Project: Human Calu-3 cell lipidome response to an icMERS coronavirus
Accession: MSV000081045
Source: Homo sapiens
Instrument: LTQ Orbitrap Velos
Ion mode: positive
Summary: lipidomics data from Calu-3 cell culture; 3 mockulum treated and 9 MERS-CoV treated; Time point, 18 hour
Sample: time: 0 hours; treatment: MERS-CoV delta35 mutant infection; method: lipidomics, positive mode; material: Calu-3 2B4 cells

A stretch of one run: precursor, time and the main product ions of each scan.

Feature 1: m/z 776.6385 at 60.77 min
# above 15% of base peak
184.036 184.981
# below 15%
652.694 776.630

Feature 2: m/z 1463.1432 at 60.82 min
# above 15% of base peak
310.200 392.335 393.478 590.693 591.599 592.633 730.621 731.731 732.674 733.619 983.094 983.970 1256.223 1445.141

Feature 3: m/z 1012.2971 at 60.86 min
# above 15% of base peak
281.009 341.005 355.039 356.126 429.089 430.156 503.181 504.195 963.715 964.352 978.283
# below 15%
389.145 962.616 995.144

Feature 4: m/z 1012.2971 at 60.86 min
# above 15% of base peak
113.136 122.045 269.743 385.187 388.030 390.036 447.487 632.376 658.416 668.336 707.765 786.824 850.671 891.379

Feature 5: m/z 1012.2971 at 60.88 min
# above 15% of base peak
280.977 340.978 355.099 371.019 429.037 445.108 503.054 963.215 977.302
# below 15%
387.985 544.641 796.691 850.691 994.891

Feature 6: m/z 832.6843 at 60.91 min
# above 15% of base peak
183.971 418.334 446.383 447.386 448.352 633.658 647.756 691.664 773.562 814.641
# below 15%
387.341 415.347 789.681 803.750

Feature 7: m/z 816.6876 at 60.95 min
# above 15% of base peak
184.073 185.076 186.077
# below 15%
125.000

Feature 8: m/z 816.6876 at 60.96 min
# above 15% of base peak
184.029 185.016 186.026 798.816
# below 15%
757.656 773.737

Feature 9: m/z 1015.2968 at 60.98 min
# above 15% of base peak
281.022 355.061 357.110 390.007 429.132 430.153 431.173 432.154 504.260 505.220 506.175 966.213 980.398 997.930

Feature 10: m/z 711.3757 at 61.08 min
# above 15% of base peak
319.347 337.358 340.014 565.647 587.637 591.647 694.226
# below 15%
564.780 590.692 612.648 613.662

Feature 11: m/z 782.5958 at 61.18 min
# above 15% of base peak
361.320 362.324 420.394 421.379 422.366 641.659 723.592 764.693
# below 15%
363.313 390.339 393.375 599.595 602.672 763.689

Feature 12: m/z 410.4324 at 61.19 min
# above 15% of base peak
126.068 378.466
# below 15%
98.065 392.393

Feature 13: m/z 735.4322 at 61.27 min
# above 15% of base peak
183.994 322.008 361.352 379.347 594.612 718.237
# below 15%
589.618 592.613 593.609 611.572 615.605 637.608

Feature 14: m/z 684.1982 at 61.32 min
# above 15% of base peak
149.045 221.084 225.043 281.051 341.017 355.069 359.028 429.088
# below 15%
147.066 207.032 266.999 285.009 342.018 400.984

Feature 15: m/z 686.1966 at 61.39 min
# above 15% of base peak
149.045 221.084 225.043 341.017 342.017 343.015 355.069 356.070 357.067 359.028 360.028 361.025 429.088 431.085

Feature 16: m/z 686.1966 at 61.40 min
# above 15% of base peak
357.075 429.110 430.114 431.088
# below 15%
341.091 342.014 343.014 355.092 356.080

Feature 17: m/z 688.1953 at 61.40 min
# above 15% of base peak
149.044 221.084 223.080 341.017 342.017 343.014 344.015 345.012 357.067 359.061 361.025 362.025 431.085 433.083

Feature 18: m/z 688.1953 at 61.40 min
# above 15% of base peak
343.059 357.071 429.067 430.158 431.125 432.114 433.094
# below 15%
342.118 344.061 345.007 355.081 356.063 358.081 359.096

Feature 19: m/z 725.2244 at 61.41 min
# above 15% of base peak
361.294 362.308 364.230 365.279 600.583 601.630 627.630 666.499 681.607 682.527 707.610
# below 15%
386.362 579.681 706.663

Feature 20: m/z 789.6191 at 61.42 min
# above 15% of base peak
183.979
# below 15%
184.978 771.748

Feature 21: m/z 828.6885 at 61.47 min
# above 15% of base peak
120.966 164.008 184.073 687.567 785.544
# below 15%
145.997 335.330 463.221 489.237 648.628 665.584 705.577

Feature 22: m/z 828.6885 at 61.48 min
# above 15% of base peak
666.709 687.628 785.604
# below 15%
183.939 442.343 629.613 705.639 810.660 828.690

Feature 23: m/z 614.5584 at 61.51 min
# above 15% of base peak
313.228 314.251 315.228 339.274 340.282 341.265 579.552 596.672 597.546
# below 15%
283.192 284.283 357.077 427.501 595.628

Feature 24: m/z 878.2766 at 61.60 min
# above 15% of base peak
237.039 829.254
# below 15%
607.262 828.279

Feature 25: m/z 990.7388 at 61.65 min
# above 15% of base peak
648.738 810.829 932.953 972.879
# below 15%
222.175 692.950 755.840 826.525 828.766 834.055 909.660 914.881 931.198 971.987

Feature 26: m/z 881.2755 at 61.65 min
# above 15% of base peak
237.079 238.079 239.075
# below 15%
163.060 240.077 311.097

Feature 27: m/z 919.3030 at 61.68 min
# above 15% of base peak
733.645 734.722 831.731 834.837 836.817 837.803 857.977 858.726 859.607 860.692 861.710 900.884 901.752 908.223

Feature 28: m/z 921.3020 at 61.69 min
# above 15% of base peak
735.736 736.775 835.680 836.774 838.687 839.721 860.592 861.598 862.614 903.714
# below 15%
374.458 788.833 840.765 902.932

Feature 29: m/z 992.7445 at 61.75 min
# above 15% of base peak
645.678 650.723 668.738 708.904 810.751 838.799 904.884 932.752 934.742 974.880 975.792
# below 15%
385.334 833.422 933.707

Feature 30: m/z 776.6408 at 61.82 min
# above 15% of base peak
184.009 184.984 652.650
# below 15%
185.993 635.611
